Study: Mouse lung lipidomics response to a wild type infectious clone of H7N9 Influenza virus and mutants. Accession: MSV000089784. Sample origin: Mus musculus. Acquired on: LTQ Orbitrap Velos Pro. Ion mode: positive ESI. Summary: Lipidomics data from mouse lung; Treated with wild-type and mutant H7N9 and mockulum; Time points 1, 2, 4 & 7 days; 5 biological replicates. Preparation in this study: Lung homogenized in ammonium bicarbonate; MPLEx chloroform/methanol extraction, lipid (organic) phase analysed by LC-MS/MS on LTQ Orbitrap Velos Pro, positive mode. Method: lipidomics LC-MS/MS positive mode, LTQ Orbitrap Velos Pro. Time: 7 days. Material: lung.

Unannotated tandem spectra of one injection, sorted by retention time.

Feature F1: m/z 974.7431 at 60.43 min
956.8375 999
632.7812 225
957.6432 77
938.6493 60
914.8861 53
941.0270 42
916.6804 42
912.1865 40

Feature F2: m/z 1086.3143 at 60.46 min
1038.2262 999
355.1427 402
429.1303 260
1052.4865 195
356.1689 167
504.1890 164
503.2382 162
430.2480 140
281.1259 133
1036.9064 115
371.2500 78
341.1145 60
504.9102 49
266.9656 40
282.1822 40

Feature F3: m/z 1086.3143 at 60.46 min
1037.1903 999
355.1172 604
503.1555 357
1051.3748 353
429.0981 318
281.0963 151
341.0376 139
445.1083 101
577.1865 82
324.9854 67
371.2097 67
1020.9248 65
267.0330 58
1035.6033 50
519.2002 42

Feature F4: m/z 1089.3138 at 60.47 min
1040.3667 999
355.1567 278
1039.6239 246
1054.3397 227
357.0986 226
356.0706 215
429.1600 186
504.2511 144
1071.1534 95
1071.8633 87
447.2691 85
431.2630 83
505.1577 80
1023.9537 75
503.2634 74
578.2631 70
801.9084 68
283.0029 65
269.0887 63
281.1074 59
506.1238 58
342.1478 54
341.0334 52
430.2200 49
445.2606 46
233.1410 46
446.1605 44
961.0834 43
292.3225 41

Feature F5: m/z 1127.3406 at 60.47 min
498.2821 999
439.4042 399
1110.4342 382
816.9955 322
499.3034 263
922.6227 174
691.6650 169
855.9951 145
1113.5240 145
565.2015 135
799.0225 134
1071.2719 125
1092.8483 124
865.9261 124
261.1517 121
1111.1002 115
429.1822 108
883.4747 105
393.3464 95
631.6985 90
900.7999 87
1068.2854 81
1092.1365 73
446.3050 65
646.5338 64
803.6173 60
999.0088 48
355.1846 46
524.2339 46
611.6086 45

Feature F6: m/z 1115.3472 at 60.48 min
355.1629 999
503.2253 685
1039.3293 637
429.1370 617
356.1751 545
1038.6517 379
1053.3862 364
505.1530 345
431.1753 343
280.9999 342
504.1603 338
357.1812 324
445.2252 232
341.1159 230
371.1353 230
430.1577 185
283.1627 175
282.0227 172
1070.8888 163
578.4323 144
1080.9355 137
269.0971 119
372.2393 110
325.1123 100
612.6133 99
447.1504 94
630.6694 84
1099.2606 81
343.2605 80
342.1839 74
1062.1307 70
267.0695 69
579.2125 66
792.7173 66
799.5574 59
830.5479 59

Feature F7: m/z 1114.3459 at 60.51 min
355.0756 999
429.0960 626
1038.4415 596
504.2018 541
356.1435 525
430.2184 461
1052.3784 433
1069.9143 432
281.0405 412
503.1954 391
341.1442 330
1037.7181 285
445.2017 277
578.2941 208
576.8859 175
342.1282 170
267.0184 146
267.9441 137
519.2755 134
371.1717 132
1069.2653 111
959.1646 104
282.0790 97
325.0528 96
446.1454 95
830.2953 93
520.0827 74
326.0689 65
249.0244 63
667.2852 61
327.0910 59
800.3608 59
359.1613 50
1058.7900 49
1097.1923 46
1033.9225 44

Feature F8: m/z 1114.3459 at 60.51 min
355.0372 999
429.0561 921
503.1048 901
1068.6885 860
280.9989 415
1037.2976 407
1051.4319 266
371.1100 258
341.1325 225
445.2592 196
577.1082 115
1069.8336 103
266.9509 97
1036.2153 94
799.0139 89
415.0766 81
519.1486 80
325.0415 55
249.0144 48
651.2616 45
1096.2964 43

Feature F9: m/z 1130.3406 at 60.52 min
679.7925 999
795.7003 982
501.2692 979
837.9060 876
1005.9044 789
743.4496 777
356.3677 719
836.7994 718
1113.0194 718
503.3312 705
1066.0670 602
588.6157 580
591.5551 560
481.1296 547
680.7846 516
429.1027 513
498.4284 429
723.6952 421
968.7556 376
1112.1580 361
281.0767 316
443.3633 282
561.6151 246
973.0027 171
652.3698 134

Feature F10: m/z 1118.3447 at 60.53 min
632.8176 999
614.7751 621
357.0828 460
1055.4108 437
431.1129 419
356.1047 372
1041.4152 330
355.1125 298
264.2111 267
281.1664 218
957.0022 194
341.1047 190
505.1672 160
1100.1738 147
632.1296 136
358.1270 121
794.9865 121
373.1779 118
1040.6904 116
446.2964 116
324.9768 112
630.6483 106
417.2605 103
504.1164 101
445.1919 100
433.2120 97
1058.9480 94
1057.8639 94
251.0286 91
503.1944 89
447.1902 84
430.0182 81
343.0378 77
506.1896 75
429.1573 74
371.3335 66

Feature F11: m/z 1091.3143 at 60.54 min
264.2657 999
983.8345 628
185.0541 625
761.9067 576
652.5717 545
798.2717 491
377.7516 472
1064.0735 449
841.1420 439
337.3353 432
380.4233 416
173.2066 402
124.8976 397
142.8980 385
142.8918 348

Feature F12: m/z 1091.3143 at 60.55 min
1042.3304 999
1056.2958 457
356.1345 207
431.1599 182
357.0994 157
506.2605 144
1041.2491 142
355.1331 141
1040.0670 96
432.1578 95
282.1139 93
504.2010 90
604.7693 89
505.2301 82
358.1774 81
507.2164 73
283.0747 72
586.6429 71
430.1895 70
359.1055 64
281.1388 63
580.3735 52
429.3139 48
264.2868 47

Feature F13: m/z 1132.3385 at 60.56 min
1023.1486 999
954.1317 572
832.9800 537
356.1241 494
1116.2546 455
1114.8250 451
891.8157 447
500.7159 443
605.7498 436
1031.9034 401
1000.9922 390
1114.2072 305
651.7260 303
729.7375 294
1067.9108 294
921.9755 270
834.5590 239
907.7377 228
875.8983 208
652.6890 197
626.3038 181
635.5745 180
839.8224 178
616.7037 176
847.4910 161
1098.0759 156
667.1501 151
808.8085 144
628.9708 144
971.2380 135
540.5618 132
1089.5048 100

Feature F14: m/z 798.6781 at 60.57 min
780.7495 999
657.6680 667
739.6874 369
184.0220 324
618.7035 149
755.7155 97
781.7073 62
656.8402 55
738.7589 55
613.7244 51
615.6304 48
636.7415 41

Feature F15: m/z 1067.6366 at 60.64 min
899.4515 999
955.5135 921
843.3893 879
787.3260 174
1011.5753 171
99.9391 57

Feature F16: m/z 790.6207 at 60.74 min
184.0083 999
605.5676 392
184.9645 320
186.0271 165
649.5530 156
772.7139 122
747.6085 77

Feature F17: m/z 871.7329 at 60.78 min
812.6415 999
853.7726 566
686.7124 349
829.6244 308
811.7130 296
731.8138 265
688.6344 220
813.7195 168
854.6466 95
835.7415 85
730.8484 85
828.5867 74
687.4912 65
689.6666 59
614.5701 54
615.5673 53
786.9110 50
633.5310 50

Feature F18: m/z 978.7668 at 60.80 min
960.9325 999
837.8801 452
722.6093 355
915.8104 255
935.0416 245
663.7585 204
636.7518 194
918.7050 190
633.9443 184
897.8770 174
480.2322 168
711.7948 162
593.4402 136
591.6152 136
920.9427 129
933.2087 127
810.5665 126
832.9606 123
653.8519 122
794.7340 120
669.7615 119
855.9326 118
917.5482 115
351.1278 113
578.6102 111
623.7212 111
265.1512 109
796.7268 107
531.1432 103
919.7297 102
933.9290 102
682.0721 101
889.8575 100
400.3669 99
835.9906 96
602.6732 96

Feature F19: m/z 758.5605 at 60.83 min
617.6354 999
184.0275 871
698.5884 369
699.5341 204
740.7042 56
503.1745 53
392.2940 42
281.1034 40
421.3690 40

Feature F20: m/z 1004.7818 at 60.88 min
625.6396 999
624.5629 719
986.8868 646
723.5377 297
623.5172 169
970.0627 163
756.7734 135
927.7803 125
946.7277 113
879.9155 111
705.7845 108
631.5142 106
402.3163 106
945.2781 103
988.0186 97
599.7346 97
905.2029 96
592.5222 96
406.2841 95
748.5393 83
869.7052 80
941.9468 79
397.2356 75
832.7439 72
430.1445 71
853.0834 68
650.8224 67
974.2175 67
943.9611 66
823.9553 65
928.7491 65
972.8746 65
661.5709 64
758.6421 63
887.8876 61
826.6898 61

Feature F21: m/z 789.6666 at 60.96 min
184.0127 999
185.0063 191
771.7435 108
186.0334 43
770.6926 41

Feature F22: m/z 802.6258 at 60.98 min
184.0245 999
759.6335 353
661.6821 318
660.7808 85
784.7559 72
184.8947 66
783.8054 45

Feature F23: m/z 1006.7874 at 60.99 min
551.5822 999
943.9263 106
988.9550 105
962.0496 70
437.2307 57
925.7589 53
881.9869 42

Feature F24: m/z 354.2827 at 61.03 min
103.0491 999
175.0844 675
337.2642 310

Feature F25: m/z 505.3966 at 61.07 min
487.5251 999
460.4536 282
488.4261 223
447.3897 118
283.1053 102
375.3740 101
281.1284 92
459.5419 88
445.4240 81
195.1103 74
442.2592 56
431.4139 55
347.3326 50
497.2279 50
435.7075 48
313.3492 45
429.4669 43
282.1649 42

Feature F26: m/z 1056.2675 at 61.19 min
371.0644 999
355.0501 995
445.2086 767
429.1049 737
340.9684 380
281.0112 352
267.0069 339
519.1355 238
503.1090 169
325.0493 150
1037.9788 136
415.1075 74
1038.8801 71
250.9775 69
249.0125 64
327.0968 56
996.0189 48
593.2490 47
997.9967 44
269.0135 41
341.9065 40

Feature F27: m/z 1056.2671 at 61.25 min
371.0165 999
355.0570 750
445.1888 662
356.1397 559
340.9994 453
371.9968 431
447.1223 424
357.0748 419
266.9758 389
373.0475 383
429.2083 377
281.0084 365
431.1705 351
446.1823 296
342.9917 288
430.1438 222
282.1198 170
341.9824 164
520.1786 150
1040.1356 148
505.2345 146
503.2442 143
437.2652 138
250.9716 135
465.3682 127
504.1773 120
269.1107 118
283.0655 117
327.1880 111
521.2456 105
324.9559 105
463.3231 81
267.9766 71
249.0385 60
415.2689 57
299.0393 53

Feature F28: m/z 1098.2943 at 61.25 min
1081.1321 999
1082.0502 604
941.3790 336
1039.9973 330
440.7498 290
825.8090 290
1053.7153 278
1064.1757 278
1070.3452 276
996.9078 267
1036.9879 266
603.3732 225
1038.9479 213
1052.9135 202
758.7354 198
1011.8247 195
939.2292 195
559.4700 195
1040.9792 192
1035.9661 188
809.7386 179
841.4052 178
385.4086 175
865.1775 166
673.7441 157
748.9849 155
1048.2538 155
1062.6584 145
728.7269 143
755.9979 130
363.2731 129
449.4648 129
503.3860 125
641.6420 122
1067.0774 122
346.4249 121

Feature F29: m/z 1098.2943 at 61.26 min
1080.1333 999
1081.2755 613
955.1523 347
784.6107 336
834.8292 330
447.3753 291
1062.1392 265
1040.0770 247
992.2078 230
817.9449 228
747.4408 211
792.9858 206
905.2399 195
912.9452 190
602.5513 183
1001.5399 181
576.4900 172
529.6746 170
1062.8119 170
1042.5521 167
1069.0392 164
468.0268 161
836.8604 156
692.6418 146
709.9203 143
939.1339 139
353.2493 136
931.9404 127
918.1699 122
984.0148 120
1013.9369 120
795.7916 117
671.6528 116
979.1718 112
448.4182 112
977.9270 110

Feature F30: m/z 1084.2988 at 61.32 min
1067.9402 999
603.5864 855
461.3368 705
605.6533 636
1066.9500 629
446.2130 484
459.3073 479
341.1052 276
445.1414 256
429.4703 247
371.0714 218
519.1742 196
728.8582 173
372.1419 167
968.0082 164
864.0118 151
604.5849 150
934.1290 138
869.8253 136
441.2927 133
481.3630 131
355.0894 130
629.0142 124
577.7997 120
1028.3318 113
313.2333 110
326.0168 109
594.2642 107
464.3152 103
575.7440 102
835.7977 101
823.0500 100
503.4945 100
776.6244 100
507.4085 99
601.4302 98
